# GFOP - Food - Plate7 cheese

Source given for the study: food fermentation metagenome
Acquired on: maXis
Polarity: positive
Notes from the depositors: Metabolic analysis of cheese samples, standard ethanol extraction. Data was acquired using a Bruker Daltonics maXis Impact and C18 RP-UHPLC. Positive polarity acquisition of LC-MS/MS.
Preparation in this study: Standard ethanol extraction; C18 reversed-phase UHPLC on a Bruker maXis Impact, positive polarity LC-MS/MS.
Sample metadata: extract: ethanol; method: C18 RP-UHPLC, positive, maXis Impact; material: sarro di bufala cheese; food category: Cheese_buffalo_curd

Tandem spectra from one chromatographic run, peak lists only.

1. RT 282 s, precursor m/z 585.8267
227.1070 1.00, 583.3367 0.92, 150.0612 0.79, 199.1111 0.70, 455.2740 0.67, 197.1316 0.56, 245.1338 0.56, 169.1367 0.53, 342.1908 0.51, 554.3450 0.45

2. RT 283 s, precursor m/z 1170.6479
1170.6488 1.00, 682.4069 0.52, 683.4097 0.19, 583.3371 0.12, 489.2489 0.12, 554.3442 0.10, 1021.5923 0.09, 455.2742 0.07, 197.1325 0.07, 617.3112 0.07

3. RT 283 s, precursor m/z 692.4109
326.2136 1.00, 229.1593 0.45, 235.1500 0.23, 136.0791 0.23, 327.2140 0.20, 245.1330 0.17, 365.2244 0.16, 217.1383 0.15, 166.0560 0.11, 565.3358 0.09

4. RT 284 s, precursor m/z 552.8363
193.1009 1.00, 136.0783 0.81, 221.0962 0.33, 401.2955 0.23, 288.2090 0.21, 86.0984 0.20, 514.3824 0.19, 371.2000 0.16, 258.1137 0.15, 271.1822 0.13

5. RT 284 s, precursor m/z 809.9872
809.9834 1.00, 258.1143 0.75, 681.4300 0.73, 230.1192 0.72, 169.1360 0.70, 681.9351 0.68, 800.9822 0.64, 197.1319 0.62, 342.2470 0.60, 801.4799 0.58

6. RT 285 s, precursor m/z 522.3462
251.1558 1.00, 147.0795 0.66, 364.2435 0.63, 130.0530 0.54, 211.1481 0.43, 260.1661 0.29, 376.2046 0.27, 183.1523 0.26, 223.1583 0.23, 234.1275 0.22

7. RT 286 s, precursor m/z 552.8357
193.1010 1.00, 136.0781 0.87, 221.0966 0.30, 86.0988 0.26, 288.2095 0.21, 401.2966 0.21, 514.3824 0.18, 258.1138 0.17, 371.2009 0.15, 271.1817 0.13

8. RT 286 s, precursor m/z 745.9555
342.2462 1.00, 745.9559 0.98, 183.1526 0.70, 211.1482 0.63, 280.1710 0.57, 209.0961 0.55, 199.1117 0.49, 227.1060 0.40, 393.2583 0.39, 326.1773 0.38

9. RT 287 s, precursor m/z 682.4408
185.1685 1.00, 231.1745 0.87, 510.8137 0.74, 511.3149 0.55, 183.1528 0.49, 213.1639 0.48, 86.0985 0.48, 567.3587 0.46, 211.1485 0.38, 404.7358 0.36

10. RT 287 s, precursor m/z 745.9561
342.2469 1.00, 745.9556 0.96, 393.2578 0.60, 280.1717 0.56, 183.1528 0.51, 199.1115 0.51, 211.1492 0.50, 308.1667 0.48, 209.0964 0.45, 227.1047 0.38

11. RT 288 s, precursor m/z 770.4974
473.2860 1.00, 474.2883 0.30, 376.2302 0.11, 199.1487 0.10, 770.4962 0.06, 475.2882 0.06, 572.3596 0.05, 279.1754 0.05, 245.1335 0.05, 377.2318 0.05

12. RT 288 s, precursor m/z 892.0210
292.1349 1.00, 892.0211 0.84, 421.1809 0.73, 136.0788 0.54, 342.2462 0.39, 181.1001 0.36, 681.4331 0.27, 197.1309 0.23, 681.9315 0.23, 730.3941 0.21

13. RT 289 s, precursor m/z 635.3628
583.3364 1.00, 227.1068 0.55, 150.0611 0.49, 171.1532 0.49, 455.2738 0.39, 584.3395 0.36, 342.1876 0.35, 263.1480 0.31, 199.1121 0.28, 245.1318 0.24

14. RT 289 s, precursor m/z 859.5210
859.5219 1.00, 258.1136 0.58, 730.9680 0.43, 230.1180 0.41, 850.5167 0.37, 731.4704 0.36, 851.0177 0.36, 169.1368 0.35, 441.3167 0.32, 615.8851 0.27

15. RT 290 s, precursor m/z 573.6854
169.1368 1.00, 230.1186 0.76, 258.1126 0.68, 231.1753 0.56, 86.0989 0.53, 212.1069 0.51, 240.1026 0.41, 197.1325 0.40, 183.1527 0.33, 70.0671 0.32

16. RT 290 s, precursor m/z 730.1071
326.2149 1.00, 229.1590 0.60, 213.1639 0.23, 327.2181 0.22, 136.0774 0.17, 185.1692 0.15, 340.1703 0.11, 337.2299 0.10, 217.1369 0.09, 230.1611 0.09

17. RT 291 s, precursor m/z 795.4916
795.4919 1.00, 231.1750 0.50, 280.1722 0.40, 326.1787 0.34, 441.3170 0.33, 211.1484 0.32, 199.1119 0.29, 393.2581 0.29, 183.1532 0.28, 227.1072 0.25

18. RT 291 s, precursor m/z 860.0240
860.0244 1.00, 258.1136 0.79, 230.1185 0.74, 169.1361 0.55, 730.9661 0.54, 197.1334 0.48, 731.4693 0.43, 850.5190 0.42, 851.0209 0.41, 231.1753 0.40

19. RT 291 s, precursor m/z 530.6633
209.0969 1.00, 86.0992 0.86, 280.1707 0.77, 231.1750 0.69, 199.1127 0.63, 393.2537 0.54, 181.1009 0.51, 169.1376 0.50, 467.2858 0.44, 70.0681 0.39

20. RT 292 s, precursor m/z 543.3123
181.1005 1.00, 209.0955 0.58, 537.6436 0.31, 537.3004 0.30, 169.1371 0.28, 86.0996 0.28, 514.2882 0.23, 280.1717 0.21, 70.0671 0.20, 457.7411 0.18

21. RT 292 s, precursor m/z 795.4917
795.4924 1.00, 231.1748 0.59, 280.1712 0.49, 441.3172 0.43, 326.1782 0.39, 199.1121 0.39, 211.1483 0.37, 209.0961 0.35, 183.1530 0.34, 227.1076 0.32

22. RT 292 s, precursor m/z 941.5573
941.5574 1.00, 292.1355 0.67, 421.1814 0.54, 136.0785 0.33, 441.3173 0.25, 730.9688 0.22, 181.1007 0.21, 730.3934 0.19, 825.9725 0.18, 731.4714 0.16

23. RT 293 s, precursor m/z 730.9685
169.1369 1.00, 197.1326 0.66, 326.2142 0.43, 730.9675 0.39, 615.8851 0.31, 559.3412 0.26, 616.3898 0.25, 231.1754 0.25, 310.2198 0.21, 510.8130 0.21

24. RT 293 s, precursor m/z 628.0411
136.0784 1.00, 292.1352 0.71, 181.1004 0.59, 231.1760 0.44, 421.1812 0.42, 169.1370 0.31, 86.0982 0.27, 197.1326 0.22, 275.1077 0.17, 258.1141 0.15

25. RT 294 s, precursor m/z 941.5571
292.1347 1.00, 941.5567 0.93, 421.1815 0.75, 136.0781 0.49, 181.1002 0.33, 441.3167 0.32, 730.9678 0.23, 730.3925 0.21, 825.9728 0.20, 231.1745 0.19

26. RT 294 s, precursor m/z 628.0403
136.0781 1.00, 292.1351 0.66, 181.1006 0.42, 231.1731 0.38, 421.1807 0.33, 86.0984 0.32, 169.1371 0.27, 197.1315 0.16, 275.1097 0.14, 258.1126 0.12

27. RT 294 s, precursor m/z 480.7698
136.0782 1.00, 292.1341 0.28, 181.1008 0.14, 421.1796 0.13, 169.1373 0.13, 137.0797 0.13, 147.0500 0.11, 258.0791 0.10, 466.7578 0.09, 119.0496 0.09

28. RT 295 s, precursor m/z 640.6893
136.0778 1.00, 181.1017 0.30, 292.1369 0.27, 137.0820 0.14, 169.1400 0.09, 119.0514 0.09, 147.0451 0.08, 230.1192 0.08, 197.1313 0.06, 421.1864 0.06

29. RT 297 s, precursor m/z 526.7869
120.0829 1.00, 227.1061 0.47, 217.1386 0.43, 219.1542 0.35, 245.1340 0.33, 166.0901 0.29, 247.1490 0.24, 199.1113 0.18, 169.1012 0.16, 121.0873 0.14

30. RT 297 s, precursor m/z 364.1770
120.0835 1.00, 326.1484 0.32, 103.0557 0.17, 326.6501 0.16, 285.1368 0.10, 341.1535 0.08, 319.1046 0.06, 121.0868 0.06, 221.1016 0.05
